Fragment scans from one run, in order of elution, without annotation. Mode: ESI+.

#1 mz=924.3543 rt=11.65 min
445.1740 1340;
431.1421 765;
430.1422 1437;
429.1426 3366;
373.1383 1098;
372.1471 1340;
371.1466 3925;
360.0729 1289;
359.0729 3733;
357.1126 1671;
356.1142 3083;
355.1136 9999;
341.0595 807;
300.0989 985;
299.0994 3481;
285.0449 1360;
225.0713 775;
223.0915 1821

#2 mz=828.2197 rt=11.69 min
825.6348 5380;
822.5403 3941;
568.2389 4363;
555.0601 7160;
554.0691 9999;
478.2302 4363;
429.2111 3941;
404.1800 4829;
343.1699 6438;
330.2259 5508;
259.1808 4829;
190.1376 4193;
185.0969 4872;
180.1278 4701;
175.1600 4069;
153.0796 4026;
140.0881 3983;
116.0946 3898

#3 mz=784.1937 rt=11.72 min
782.6420 5783;
782.2965 5145;
554.0576 8873;
421.3301 4948;
381.3610 5145;
348.1578 4263;
341.1293 4409;
324.1749 4559;
291.1889 4315;
286.1936 8771;
243.2464 4948;
229.1251 9999;
203.1020 4362;
193.1430 4704;
189.1871 4362;
187.1104 4606;
169.1065 7350;
107.0420 4460

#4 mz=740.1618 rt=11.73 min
738.6083 3075;
737.5916 2185;
737.5228 1478;
695.5601 1819;
600.5785 2237;
599.5781 2957;
577.5956 4893;
576.5787 1871;
575.5726 1936;
242.1646 9999;
202.1096 3271;
185.1045 4893;
171.1177 2526;
167.1609 2080;
164.0261 5314;
141.0715 2408;
138.9926 1858;
120.9816 2604

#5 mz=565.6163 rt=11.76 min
562.4778 500;
517.3712 442;
372.1866 407;
328.3790 458;
327.3707 777;
311.3526 1611;
310.3479 8832;
309.3611 1487;
300.3410 462;
299.3399 1799;
283.3192 2391;
282.3138 9999;
281.3308 1442;
258.1745 401

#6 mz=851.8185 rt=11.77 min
792.8549 5438;
792.8282 4583;
791.8204 8183;
613.5897 4169;
595.5806 7045;
551.5844 3912;
536.5546 5363;
535.5406 9999;
499.3418 3031;
391.1265 3186;
371.1502 4738;
359.3322 4871;
357.1199 4636;
355.1166 8445;
299.3023 3005;
239.1298 3523;
168.1408 3574;
123.0913 2954

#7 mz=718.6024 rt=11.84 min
579.5936 1203;
578.5930 3962;
577.5895 9999;
576.5768 1365;
575.5704 2695;
339.3303 1044;
308.3282 823;
280.2929 409;
265.2908 452;
247.2733 434;
121.1156 481;
107.0972 524

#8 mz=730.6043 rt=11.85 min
728.5901 815;
728.4761 624;
591.5987 1644;
590.5979 4563;
589.5936 9999;
585.3419 474;
575.5712 485;
564.5752 514;
563.5790 1142;
421.3737 580;
339.3253 609;
325.3150 576;
317.2062 470;
265.2810 774;
233.2602 444;
205.1341 459;
131.0529 477;
105.0824 452

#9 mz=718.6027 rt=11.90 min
579.5898 1354;
578.5913 4052;
577.5876 9999;
576.5776 1976;
575.5737 5229;
340.3345 576;
339.3322 444;
311.2953 1000;
265.2855 988;
239.2612 854;
233.1497 430;
137.1474 725;
100.1348 406

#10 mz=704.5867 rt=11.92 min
565.5839 1086;
564.5756 4558;
563.5729 9999;
359.0710 1153;
356.1192 818;
355.1143 1500;
313.3045 404;
299.0992 1237;
294.3128 761;
285.0468 478;
281.0864 475;
239.2659 759;
223.0885 1104;
167.0733 577;
95.0981 441

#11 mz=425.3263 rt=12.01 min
423.1720 6960;
423.1037 6552;
381.3362 7096;
377.2907 6286;
362.2036 6150;
323.3351 6889;
315.1605 5742;
298.2022 6014;
245.1708 6079;
237.1564 9999;
237.1346 6688;
173.0300 5742;
172.0395 5473;
156.8874 5810;
142.0728 6351;
125.0858 7971;
123.0677 7906;
101.0752 9390

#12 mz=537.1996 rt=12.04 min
461.3360 1205;
359.0743 986;
357.1053 1197;
356.1143 1745;
355.1145 4997;
303.0554 1294;
299.3351 1869;
299.0975 6254;
286.0464 1848;
285.0451 2176;
283.3148 2163;
283.0632 1506;
282.3131 9999;
281.3294 1998;
267.0349 3210;
225.0730 2032;
223.0905 2539;
108.0635 1102

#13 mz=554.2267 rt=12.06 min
371.1577 1412;
357.1095 1615;
356.1152 3396;
355.1145 8305;
303.0578 1887;
301.0951 1936;
300.0971 1573;
299.0991 9999;
286.0448 1583;
285.0460 7504;
281.0862 2048;
267.0305 1185;
227.0726 1179;
227.0523 1151;
226.0727 2137;
225.0719 9125;
224.0849 1323;
223.0914 9110

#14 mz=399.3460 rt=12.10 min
361.2996 2942;
341.2046 2849;
337.2707 2753;
336.2729 9999;
328.2156 2942;
295.2584 3227;
292.2084 3861;
289.1995 3954;
266.1996 2911;
263.2132 2973;
209.1817 3733;
171.0426 3544;
169.1186 2657;
137.1149 3100;
132.9955 2911;
127.1187 2784;
120.9278 3259;
107.1000 3131

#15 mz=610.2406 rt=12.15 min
419.0556 786;
415.0874 1142;
401.0392 859;
373.1290 1128;
357.1123 1433;
356.1155 3750;
355.1127 9999;
345.0228 815;
303.0565 889;
300.0957 1407;
299.1008 3313;
286.0428 1620;
285.0451 5795;
281.0762 1539;
267.0313 812;
239.1262 6220;
167.0742 2274;
149.0625 1194

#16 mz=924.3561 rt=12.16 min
922.1259 1409;
445.1779 2314;
431.1313 988;
429.1421 3313;
372.1420 1090;
371.1507 3982;
360.0751 1843;
359.0795 3086;
357.1131 1742;
356.1122 2300;
355.1143 9999;
341.0546 924;
299.0940 3889;
297.1223 1293;
285.0426 1030;
239.1251 975;
223.0866 1672;
167.0733 914

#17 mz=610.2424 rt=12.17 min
419.0476 1957;
401.0328 1396;
357.1099 1874;
356.1129 3982;
355.1127 9999;
345.0153 1489;
303.0551 2314;
300.0991 1671;
299.0967 5849;
285.0440 6362;
281.0832 1125;
267.0320 2102;
240.1256 2314;
239.1239 5659;
225.0694 1194;
221.1106 1998;
167.0759 4379;
149.0623 1418

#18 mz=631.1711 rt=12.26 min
629.4882 2542;
628.4448 1915;
373.1313 3354;
372.1519 3068;
371.1517 3169;
359.0737 3660;
357.1176 2440;
356.1125 5643;
355.1145 9967;
321.2752 2237;
299.0944 9999;
286.0550 2084;
285.0511 2508;
267.0356 3899;
239.1235 2035;
225.0687 4713;
223.0899 6355;
197.0939 3203

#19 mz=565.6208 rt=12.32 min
563.4371 1225;
562.4091 994;
506.2946 1258;
328.3825 985;
327.3821 1457;
311.3505 2905;
310.3495 8808;
309.3676 1267;
299.3418 2946;
283.3136 2766;
282.3185 9999;
281.3289 2697;
279.2802 911;
269.2765 1324;
232.1056 1109;
209.1138 1117;
183.1665 861;
149.0315 976

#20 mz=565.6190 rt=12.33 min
519.4098 687;
492.3873 597;
461.2915 705;
425.2301 585;
327.3831 2312;
311.3583 1827;
310.3482 7778;
309.3612 3100;
299.3346 1315;
295.1851 615;
283.3146 2448;
282.3177 9999;
281.3300 848;
241.2406 705;
174.0344 639;
123.0559 579;
121.0784 627;
120.0962 597

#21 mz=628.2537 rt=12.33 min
429.1351 1307;
373.1263 1955;
372.1449 1263;
359.0742 2406;
357.1274 1922;
355.1144 9999;
342.0592 1318;
303.0548 2571;
301.0956 1472;
300.0997 3462;
299.1013 3581;
285.0477 3142;
283.0856 1142;
282.0819 1274;
226.0777 1439;
225.0802 1285;
223.0902 7460;
177.1319 1933

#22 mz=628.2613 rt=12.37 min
429.1658 1021;
373.1281 1687;
371.1636 2340;
360.0780 1263;
359.0740 2695;
357.1055 1319;
356.1120 2229;
355.1143 9999;
303.0602 958;
299.0983 4118;
286.0352 1139;
285.0457 3986;
281.0841 1506;
226.0762 972;
225.0681 3637;
224.0963 1063;
223.0932 4736;
133.1028 1257

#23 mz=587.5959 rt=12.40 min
585.5074 6289;
584.4684 5269;
567.5252 4791;
530.3506 5210;
501.4626 5151;
495.2615 5328;
468.2948 5392;
433.2103 4970;
373.0051 4791;
355.2634 4911;
313.3080 5691;
279.1660 6347;
277.2162 4970;
229.0684 4730;
177.1420 5029;
167.0531 4671;
133.0974 9999;
97.0718 5691

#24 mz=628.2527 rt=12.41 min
371.1483 1191;
359.0743 2322;
357.1133 1728;
356.1148 2500;
355.1127 9999;
303.0568 1111;
301.1009 969;
300.1010 1411;
299.1006 5981;
287.0361 1066;
286.0441 1006;
285.0443 4394;
281.0861 1120;
267.0339 1338;
225.0714 3271;
224.0911 1186;
223.0911 5307;
167.0757 1146

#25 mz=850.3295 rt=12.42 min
430.1449 1412;
429.1418 3069;
374.1282 928;
373.1404 2053;
372.1450 1784;
371.1469 4336;
360.0708 973;
359.0693 3125;
357.1095 1964;
356.1147 3667;
355.1140 9999;
341.0570 839;
299.0966 3547;
297.1248 956;
285.0455 2057;
281.0852 864;
223.0921 2318;
167.0730 1291

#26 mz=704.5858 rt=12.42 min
565.6031 888;
565.5679 1488;
564.5805 2995;
563.5712 9999;
371.1553 1107;
360.0691 875;
357.1139 994;
357.0865 1038;
356.1230 1764;
355.1020 1976;
341.0503 963;
299.0948 2182;
285.0457 1194;
282.3079 907;
238.1851 988;
225.0667 1514;
175.1573 869;
167.0714 1082

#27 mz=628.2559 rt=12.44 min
429.1421 1141;
373.1272 857;
371.1488 1846;
360.0716 892;
359.0733 3320;
357.1097 1909;
356.1128 3586;
355.1132 9999;
303.0588 1343;
300.0979 1500;
299.0985 6293;
286.0432 970;
285.0430 4628;
281.0872 1194;
267.0315 1066;
225.0698 3313;
224.0925 1245;
223.0907 5952

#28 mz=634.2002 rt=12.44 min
632.1981 8214;
631.1894 6358;
373.1492 2827;
372.1378 2510;
361.0648 2753;
359.1155 6991;
358.1139 9678;
357.1138 9999;
356.1163 6919;
301.1033 4755;
300.1042 5409;
287.0431 2858;
286.0483 2742;
285.0504 3280;
226.0842 3618;
225.0905 2879;
225.0668 2711;
224.0893 2479

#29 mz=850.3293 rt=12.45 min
430.1437 1115;
429.1462 2905;
373.1366 1791;
372.1478 1346;
371.1464 2230;
361.0715 972;
360.0709 1074;
359.0735 2514;
357.1180 1316;
356.1160 3464;
355.1154 9999;
300.1023 972;
299.0985 3091;
297.1201 1444;
285.0435 1424;
281.0910 1009;
239.1283 1186;
223.0968 2352

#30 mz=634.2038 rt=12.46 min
632.1963 9650;
631.2008 3817;
360.0693 2230;
359.1039 3533;
358.1086 6569;
357.1085 9999;
356.1068 4715;
355.1110 6033;
302.0983 2970;
301.1009 3882;
299.0977 3452;
287.0474 3695;
286.0468 5403;
269.0283 2916;
227.0662 3817;
225.0813 3614;
224.0884 2929;
223.0904 4421

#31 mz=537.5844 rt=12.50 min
535.3804 813;
477.1993 556;
462.3300 1014;
461.3684 673;
455.4799 550;
365.2912 837;
322.1587 556;
301.3623 562;
300.0968 599;
299.3409 1833;
291.0569 562;
284.3295 685;
283.3165 3894;
283.0693 1155;
282.3154 9999;
281.3291 1961;
250.2608 691;
193.0956 782

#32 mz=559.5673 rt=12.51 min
557.4898 5550;
557.1090 7605;
517.3469 9999;
445.9922 6097;
416.4095 6508;
373.2071 5823;
317.2112 7329;
308.3315 6097;
297.1310 5756;
290.0453 5617;
265.0610 7258;
258.0988 5550;
223.0917 6508;
217.1437 8423;
181.1024 5550;
175.1667 7535;
173.0927 7194;
138.9157 5479

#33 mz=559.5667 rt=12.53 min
557.4708 8399;
541.4381 9999;
523.4445 5829;
517.3488 5691;
503.4608 7079;
501.4703 6804;
499.3622 6179;
365.1089 5345;
355.0729 5554;
301.1736 6246;
218.1428 7566;
218.0281 5970;
211.1200 9374;
201.1454 6733;
195.1586 7220;
173.0962 5829;
166.0936 9374;
119.1021 7079

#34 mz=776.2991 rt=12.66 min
445.1619 1239;
430.1489 1742;
429.1400 2221;
373.1367 1517;
371.1481 3557;
360.0738 2420;
359.0729 3598;
357.1082 1931;
356.1060 2289;
355.1127 9999;
300.1071 1221;
299.0979 2893;
297.1240 1239;
286.0435 1005;
285.0453 1168;
281.0831 1472;
223.0896 3899;
167.0788 1543

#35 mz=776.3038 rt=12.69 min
445.1760 828;
429.1360 1296;
373.1238 1960;
371.1508 3015;
361.0739 844;
360.0746 1479;
359.0745 4069;
357.1084 1618;
356.1082 2286;
355.1148 9999;
300.1002 841;
299.0970 2118;
297.1224 1018;
285.0444 1315;
239.1233 1122;
225.0762 1195;
223.0895 3183;
167.0775 1252

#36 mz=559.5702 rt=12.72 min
557.4601 8419;
536.4271 9999;
512.2726 6618;
471.1830 6046;
427.2561 7482;
392.0655 7194;
367.2402 7554;
365.1715 7194;
320.1667 6618;
309.2701 7627;
284.1666 5902;
259.1911 6618;
245.1097 6191;
229.0376 6690;
227.1061 6402;
221.1698 5686;
137.1479 8635;
130.0113 6762

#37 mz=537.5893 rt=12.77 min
300.3487 446;
299.3420 2722;
283.3187 2333;
282.3133 9999;
281.3268 1915;
221.1394 428

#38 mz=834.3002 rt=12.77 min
445.1717 1016;
429.1415 2187;
373.1236 1470;
371.1444 3693;
359.0681 2281;
356.1128 3340;
355.1145 9999;
303.0528 1257;
301.0987 1106;
300.0969 1931;
299.0997 8046;
285.0433 2069;
281.0872 1008;
239.1248 1236;
223.0914 3906;
173.0991 1196;
167.0762 1322;
149.0630 1033

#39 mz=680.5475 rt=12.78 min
680.5375 572;
678.4182 499;
677.5264 1345;
664.5360 1183;
663.5385 4624;
609.4594 519;
608.4756 2707;
607.4666 5527;
591.3707 507;
553.4056 551;
552.3961 2817;
551.3951 9999;
497.3383 770;
496.3370 1507;
495.3248 9931;
439.2542 1565;
406.2177 507;
303.1073 543

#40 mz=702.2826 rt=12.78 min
685.5203 1052;
563.5684 2081;
447.1630 870;
445.1762 1252;
371.1466 1422;
361.0743 1117;
359.0700 3828;
357.1286 1199;
356.1168 2634;
355.1118 9999;
299.1039 4184;
297.1251 2198;
285.0492 1188;
225.0718 982;
223.0897 2798;
181.1105 987;
167.0735 1582;
99.0949 840

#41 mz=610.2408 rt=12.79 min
419.0494 2091;
415.0851 1053;
401.0302 995;
373.1232 1144;
357.1074 1717;
356.1157 3349;
355.1126 9999;
345.0211 1263;
303.0578 1439;
300.0998 1394;
299.0978 4253;
285.0427 4763;
281.0807 1570;
267.0317 1483;
240.1278 1158;
239.1241 5825;
221.1084 1232;
167.0752 2455

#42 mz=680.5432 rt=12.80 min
680.5516 686;
678.4934 528;
677.5365 552;
665.5607 544;
664.5291 1324;
663.5318 3864;
609.4796 643;
608.4678 3198;
607.4657 7304;
591.3578 726;
553.4166 1155;
552.3990 3781;
551.3966 7577;
497.3318 639;
496.3303 2949;
495.3244 9999;
440.2556 990;
439.2546 2761

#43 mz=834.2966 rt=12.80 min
430.1533 967;
429.1432 1542;
373.1268 1761;
372.1571 863;
371.1479 2261;
359.0727 1863;
357.1095 1723;
356.1154 2060;
355.1149 9999;
341.0643 956;
300.0971 2015;
299.0966 4797;
297.1151 1534;
286.0398 724;
285.0418 906;
225.0650 1050;
223.0912 4440;
173.1025 783

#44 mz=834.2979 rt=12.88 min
445.1762 648;
429.1395 1750;
373.1268 1308;
372.1439 1334;
371.1460 4123;
360.0713 1099;
359.0703 2042;
357.1108 1597;
356.1129 3564;
355.1123 9999;
300.0992 1251;
299.0980 6425;
297.1206 1227;
285.0434 2149;
281.0828 879;
225.0688 1544;
224.0907 879;
223.0891 3437

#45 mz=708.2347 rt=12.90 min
432.1330 2210;
431.1356 2132;
373.1475 2610;
363.0710 2069;
362.0671 2681;
361.0723 5566;
360.0750 2905;
359.1119 2726;
358.1061 5832;
357.1124 9999;
356.1162 5168;
355.1150 5470;
301.0955 5741;
300.0960 3640;
299.0996 4547;
225.0882 4592;
223.0913 2726;
167.0726 2029

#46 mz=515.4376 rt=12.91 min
513.3066 7375;
470.2627 9124;
459.3353 7375;
453.3739 8345;
450.2654 8928;
357.2447 8541;
348.1967 7184;
344.1613 7184;
311.1821 9511;
306.1807 9023;
281.1409 9607;
279.1725 7666;
231.0767 7762;
221.1398 9220;
188.0540 9803;
173.0947 7862;
163.1515 9124;
136.0819 9999

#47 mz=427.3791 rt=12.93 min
425.3280 9999;
425.2627 6161;
413.2824 6574;
409.3293 6504;
382.2802 6983;
371.2345 6504;
367.2306 6917;
348.2249 6161;
336.2715 6024;
311.3388 7942;
307.1820 7396;
298.2062 9859;
239.0443 7875;
238.1394 6094;
202.0935 7053;
175.1282 6024;
122.1091 7326;
113.0736 6024

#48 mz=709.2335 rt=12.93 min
707.5577 898;
707.4385 751;
707.2524 9999;
663.5222 860;
607.4631 1749;
551.3914 1393;
495.3280 832;
432.1354 789;
373.1431 1012;
362.0727 936;
361.0713 974;
358.1154 1606;
357.1127 1350;
356.1103 703;
301.0965 1188;
300.1011 1127;
287.0430 798;
225.0918 1127

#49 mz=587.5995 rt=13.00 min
585.3439 8088;
558.0737 8088;
528.1934 9651;
402.2424 8606;
382.2188 9394;
379.3767 7914;
341.0990 7740;
320.1059 7827;
313.1600 9999;
294.1794 9046;
283.3082 8523;
266.0876 8523;
229.0887 9046;
183.1137 8871;
177.1804 7827;
137.0716 9220;
120.0929 8697;
111.0648 9568

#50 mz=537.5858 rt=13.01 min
461.3284 643;
299.3398 972;
299.0965 428;
284.3125 551;
283.3129 1571;
283.0687 477;
282.3131 9999;
281.3265 1443

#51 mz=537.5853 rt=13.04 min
299.3405 1317;
283.3187 2206;
282.3117 9999;
281.3339 1070;
123.0547 630

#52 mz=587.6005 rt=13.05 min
585.6459 6260;
489.4815 7022;
453.3092 6641;
440.2493 8705;
350.0503 7942;
323.1830 6716;
307.0837 6947;
303.2778 7097;
298.1502 6338;
297.1726 6716;
277.2122 6947;
261.0870 8323;
212.1255 6338;
204.0974 9999;
197.1021 7022;
153.0727 7710;
149.1018 7022;
137.0690 6566

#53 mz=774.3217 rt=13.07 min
429.1444 2124;
374.1232 1121;
373.1335 638;
372.1439 1476;
371.1458 3549;
361.0716 1039;
360.0677 759;
359.0765 3298;
357.1110 1243;
356.1171 3667;
355.1116 9999;
341.0588 1014;
300.0944 2213;
299.0942 3750;
285.0400 1874;
225.0730 1089;
223.0917 1203;
167.0738 663

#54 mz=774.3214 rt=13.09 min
445.1789 1501;
430.1434 1362;
429.1402 1875;
373.1372 1813;
371.1477 3174;
360.0697 1377;
359.0710 3908;
357.1129 1570;
356.1129 5307;
355.1119 9999;
301.0944 807;
300.0975 1731;
299.0973 4919;
297.1180 985;
285.0450 2273;
281.0813 1025;
239.1228 958;
223.0901 2224

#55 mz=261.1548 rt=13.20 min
259.1402 7531;
246.1806 7026;
219.1521 4302;
214.1570 4365;
213.1412 4302;
203.1514 9999;
179.1268 6452;
176.0973 6136;
161.1293 5063;
150.0892 4429;
136.0947 6263;
121.0896 8162;
107.0609 5315

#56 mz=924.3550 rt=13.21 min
445.1830 1484;
431.1416 2207;
430.1478 1334;
429.1429 4160;
373.1243 1842;
372.1484 1744;
371.1428 3269;
360.0820 1400;
359.0738 3476;
357.1095 1269;
356.1093 2903;
355.1144 9999;
343.0555 1185;
301.0994 1178;
299.1001 2863;
239.1225 1198;
225.0797 1211;
223.0892 2474

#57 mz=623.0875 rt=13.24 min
559.0920 798;
558.0840 3110;
541.0788 1134;
540.0781 9999;
479.0540 1027;
478.0506 2739;
476.0535 1489;
456.0452 1071;
416.0303 969;
414.0309 2682;
394.0200 1397;
331.9955 988;
291.9756 1460;
289.9781 1149;
288.9698 701;
253.1407 609;
212.9507 696;
186.9862 706

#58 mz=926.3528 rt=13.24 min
431.1284 1149;
430.1437 1673;
429.1443 2412;
415.0861 1313;
374.1314 1648;
373.1408 2191;
371.1472 3559;
359.0710 5800;
357.1104 1218;
356.1177 4609;
355.1117 9999;
342.0636 1465;
300.1013 1086;
299.0979 4248;
281.0824 1648;
239.1286 1509;
224.0932 1206;
223.0896 2229

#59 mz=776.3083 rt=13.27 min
429.1436 1571;
373.1230 2788;
372.1492 1550;
371.1439 2534;
360.0692 1799;
359.0699 5639;
357.1090 2556;
356.1175 3069;
355.1138 9999;
345.0172 1138;
303.0560 1127;
301.0967 1164;
300.0985 2593;
299.0971 4982;
297.1161 1180;
285.0449 2423;
223.0886 4592;
167.0764 1603

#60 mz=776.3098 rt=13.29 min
430.1489 1651;
429.1459 1337;
373.1361 1535;
372.1551 1059;
371.1497 2617;
360.0649 1318;
359.0653 4943;
357.1082 1595;
356.1293 1813;
355.1108 9999;
301.0970 1152;
300.0940 1559;
299.0960 4736;
297.1216 1240;
267.0284 865;
225.0668 1207;
223.0978 2156;
167.0778 1119

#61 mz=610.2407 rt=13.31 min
421.0456 1150;
419.0416 1835;
415.0891 1296;
401.0309 1307;
373.1244 1976;
357.1154 1145;
356.1149 2876;
355.1130 9999;
303.0584 2494;
300.0870 1516;
299.1010 6459;
285.0460 4934;
281.0853 3010;
240.1220 1830;
239.1259 7455;
225.0744 1301;
167.0749 3010;
149.0638 1892

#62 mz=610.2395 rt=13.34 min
419.0466 2131;
401.0392 1077;
373.1289 1108;
357.1103 4062;
356.1069 2966;
355.1132 9999;
345.0201 1216;
303.0516 1398;
300.1010 2541;
299.0970 4284;
285.0457 6005;
283.0758 1102;
281.0830 1616;
268.0320 1501;
239.1264 7909;
221.1153 1520;
167.0739 5585;
149.0655 1344

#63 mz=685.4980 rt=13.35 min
665.5372 4937;
619.5413 4043;
542.3420 4214;
448.3606 7362;
410.3662 4086;
403.8723 4257;
371.2658 4043;
353.1637 5535;
315.2277 3958;
311.1855 4257;
309.0222 4257;
299.0986 5279;
287.1874 4170;
253.1404 4341;
233.0458 4086;
223.0774 9999;
222.1812 4341;
191.1235 4086

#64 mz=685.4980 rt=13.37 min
683.3967 9543;
665.5308 8703;
497.3425 9467;
479.3275 6718;
429.3540 8171;
359.0660 9391;
308.0923 7022;
296.0432 8171;
275.1622 7559;
272.1965 7255;
227.0497 9543;
219.0540 9999;
214.1923 6642;
158.0156 7255;
139.1241 7711;
134.0043 8551;
119.1153 6794;
113.0746 9619

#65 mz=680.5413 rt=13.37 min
665.5484 1450;
664.5459 1887;
663.5744 1501;
663.5268 5458;
609.4688 1042;
608.4736 3032;
607.4629 8759;
591.3530 1217;
553.3896 845;
552.3976 3112;
551.3944 9999;
496.3270 2267;
495.3267 8813;
439.2573 1443;
383.1873 1057;
301.1353 845;
221.1205 904;
117.1033 816

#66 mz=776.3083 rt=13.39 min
445.1745 1184;
430.1432 1031;
429.1374 2514;
372.1481 2086;
371.1475 3171;
361.0709 1135;
360.0744 1643;
359.0704 3855;
357.1102 2201;
356.1111 3518;
355.1143 9999;
300.0980 1604;
299.0977 5371;
297.1200 1019;
285.0442 2944;
225.0694 1168;
223.0894 3386;
167.0757 1404

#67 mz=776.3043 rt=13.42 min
445.1770 791;
429.1424 1672;
373.1396 1016;
372.1489 1023;
371.1485 2556;
360.0740 1260;
359.0730 6020;
357.1117 1600;
356.1152 3540;
355.1116 9999;
301.0961 840;
300.0998 1269;
299.0981 5151;
297.1203 810;
285.0458 2292;
225.0715 1606;
223.0895 3193;
167.0741 1396

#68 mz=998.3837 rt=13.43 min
445.1774 1628;
431.1402 922;
430.1464 1461;
429.1456 3676;
373.1365 1113;
372.1493 1549;
371.1465 4541;
360.0747 1216;
359.0742 3632;
357.1122 1428;
356.1162 1979;
355.1140 9999;
341.0618 1047;
299.0988 3808;
285.0464 959;
239.1266 1047;
225.0673 1028;
223.0904 1149

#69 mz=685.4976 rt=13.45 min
677.7044 3440;
665.5374 4560;
609.4557 5320;
607.4558 4000;
553.4046 8000;
552.4004 8879;
511.3173 3721;
497.3344 9999;
496.3279 6801;
495.3135 4639;
294.0999 3879;
269.0117 3440;
225.0731 6080;
206.0353 5041;
205.0133 4121;
177.1351 5000;
173.0755 3521;
147.1371 3479

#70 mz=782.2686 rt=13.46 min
432.1395 4714;
431.1490 4364;
373.1443 4492;
361.0810 3281;
359.0682 3027;
358.1105 4316;
357.1134 9999;
356.1166 9332;
355.1025 3742;
343.0509 2261;
301.0999 6257;
300.0984 2867;
299.0949 3967;
287.0435 4778;
271.0095 2755;
225.0740 5144;
223.0905 3999;
124.1002 2819

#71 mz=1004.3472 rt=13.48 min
447.1683 2025;
431.1414 3735;
430.1450 3137;
429.1418 2900;
373.1427 4382;
372.1502 3610;
371.1461 6645;
361.0688 1885;
360.0724 2204;
359.0728 4741;
358.1135 2103;
357.1131 8886;
356.1129 6825;
355.1126 9999;
301.0989 1798;
300.0987 1758;
299.0983 4907;
223.0916 1843

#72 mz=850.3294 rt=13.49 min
445.1710 1595;
431.1321 828;
430.1363 860;
429.1377 2450;
373.1265 865;
372.1481 1520;
371.1502 2724;
360.0659 898;
359.0699 3752;
357.1180 3208;
356.1132 5444;
355.1133 9999;
300.0984 1568;
299.0963 4455;
286.0493 979;
285.0421 1471;
281.0898 1087;
223.0919 3801

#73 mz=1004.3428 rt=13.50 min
431.1370 3986;
430.1421 2783;
429.1385 3545;
373.1446 4355;
372.1465 3379;
371.1451 4370;
361.0696 3044;
360.0740 2629;
359.0716 5112;
358.1085 3066;
357.1099 7197;
356.1142 7114;
355.1115 9999;
301.0972 1991;
300.0981 2783;
299.0992 5156;
285.0423 2143;
223.0900 1869

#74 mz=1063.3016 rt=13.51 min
1061.3160 626;
1008.3948 1564;
1007.3637 5458;
1006.3597 6127;
1005.3640 6865;
1004.3574 9691;
1003.3588 9999;
687.5225 560;
541.1838 632;
433.1249 645;
431.1443 671;
430.1479 964;
401.2273 554;
376.1276 586;
353.1712 567;
339.1368 580;
294.9697 626;
167.0768 547

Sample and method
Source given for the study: Colostethus panamansis
Instrument: maXis
Setting: ventral skin
Medium: R2A broth
Extract: ethyl acetate
Dataset: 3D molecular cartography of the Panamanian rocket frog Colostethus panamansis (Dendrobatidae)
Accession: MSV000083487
